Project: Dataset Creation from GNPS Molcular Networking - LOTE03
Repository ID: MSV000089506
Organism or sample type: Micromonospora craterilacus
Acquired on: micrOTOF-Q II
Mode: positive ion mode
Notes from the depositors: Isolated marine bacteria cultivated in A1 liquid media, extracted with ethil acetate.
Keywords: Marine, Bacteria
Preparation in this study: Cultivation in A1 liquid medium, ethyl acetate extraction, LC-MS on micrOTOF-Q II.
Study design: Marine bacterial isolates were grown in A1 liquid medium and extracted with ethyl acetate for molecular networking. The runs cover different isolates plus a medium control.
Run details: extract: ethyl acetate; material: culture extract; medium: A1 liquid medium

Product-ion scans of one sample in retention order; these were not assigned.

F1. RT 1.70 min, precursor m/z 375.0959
285.0283=100
326.0545=57
303.0430=50
287.0402=39
295.1036=19
313.1048=16
328.0758=13
319.1678=12
329.0853=10
299.2204=10
147.0390=9
304.0547=7
318.0874=7
373.2586=7
309.0864=7
307.0914=7
339.0784=7
359.3409=6

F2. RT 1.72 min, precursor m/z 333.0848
284.0595=100
149.0341=89
313.1088=61
310.1321=52
146.9753=51
107.1151=44
314.3093=44
290.1772=42
299.2488=39
331.0957=36
109.0737=29
129.0341=28
287.1289=27
273.1542=26
289.1365=26
294.1606=24
299.7532=23
312.0994=23

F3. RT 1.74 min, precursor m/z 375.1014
285.0293=100
303.0438=98
287.0375=53
326.0521=46
313.1068=27
328.0837=23
305.0524=16
282.0230=15
295.0945=14
327.0604=13
286.0195=11
127.0073=10
304.0415=9
336.1165=8
331.1302=8
329.1494=7
163.0334=6
367.0721=6

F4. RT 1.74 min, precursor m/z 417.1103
287.0454=100
285.0274=70
326.0555=64
303.0382=42
328.0687=37
305.0585=24
286.0346=16
329.0394=10
371.2760=9
399.9700=9
259.1051=8
325.0956=8
165.0354=8
327.0541=8
368.9659=8
357.1956=8
305.1604=8
415.1228=7

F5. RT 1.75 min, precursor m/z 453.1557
287.0391=100
399.1204=92
303.0348=68
411.1086=53
285.0266=52
326.0606=51
363.0956=51
400.1700=50
320.2198=50
305.1214=48
319.0477=47
328.0689=47
305.0361=45
383.2690=44
381.1108=39
440.8583=38
364.2577=36
284.0576=35

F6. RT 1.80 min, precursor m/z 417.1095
285.0317=100
287.0459=92
303.0403=87
328.0778=49
326.0559=45
305.0441=30
371.2549=22
329.0774=18
286.0198=17
288.0604=16
370.9734=16
289.0598=15
117.0201=14
325.9360=14
147.0322=13
343.8998=13
346.9585=12
388.3044=12

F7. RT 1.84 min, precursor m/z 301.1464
301.1451=100
257.9151=42
261.1152=32
266.0198=23
283.0128=20
284.9968=20
299.1606=18
284.0469=13
291.8215=11
296.6953=11

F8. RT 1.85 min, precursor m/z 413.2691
413.2692=100
301.1451=19
324.9554=19
303.0356=18
285.0378=13
311.0247=12
94.0272=10
364.9209=10
261.0042=10
293.0649=10
374.1467=9
350.1573=9
385.9889=9
282.8887=8
363.9973=8
302.1458=8
406.1979=8
385.8956=8

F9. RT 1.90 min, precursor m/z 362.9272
144.0553=100
153.0514=95
275.2007=90
356.2509=90
125.0780=83
309.1100=80
271.0764=76
288.1132=76
328.1207=73
98.0526=71
301.0221=71
319.9222=71
317.9619=68
329.2724=68
347.1461=68
311.0486=59
257.7163=51
311.1389=51

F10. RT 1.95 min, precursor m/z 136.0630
91.0545=100
119.0429=100
120.1046=24

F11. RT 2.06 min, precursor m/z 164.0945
108.0455=100
121.0523=79
146.0721=60
164.0966=58
94.0568=57
120.0479=53
123.0847=45
122.0579=41
93.0542=40
118.0587=36
110.0689=34
103.0536=34
147.0925=31
105.0522=26
100.0763=23
106.0568=21
102.0506=20
136.0708=20

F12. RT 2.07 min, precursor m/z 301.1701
170.0873=100
130.0647=57
96.0448=38
136.0705=38
242.1292=37
285.1445=33
103.0569=26
122.0638=26
119.0401=25
110.0562=25
299.1024=24
102.0828=23
159.0774=23
164.1069=22
118.0630=22
94.0552=21
257.1552=20
284.1703=19
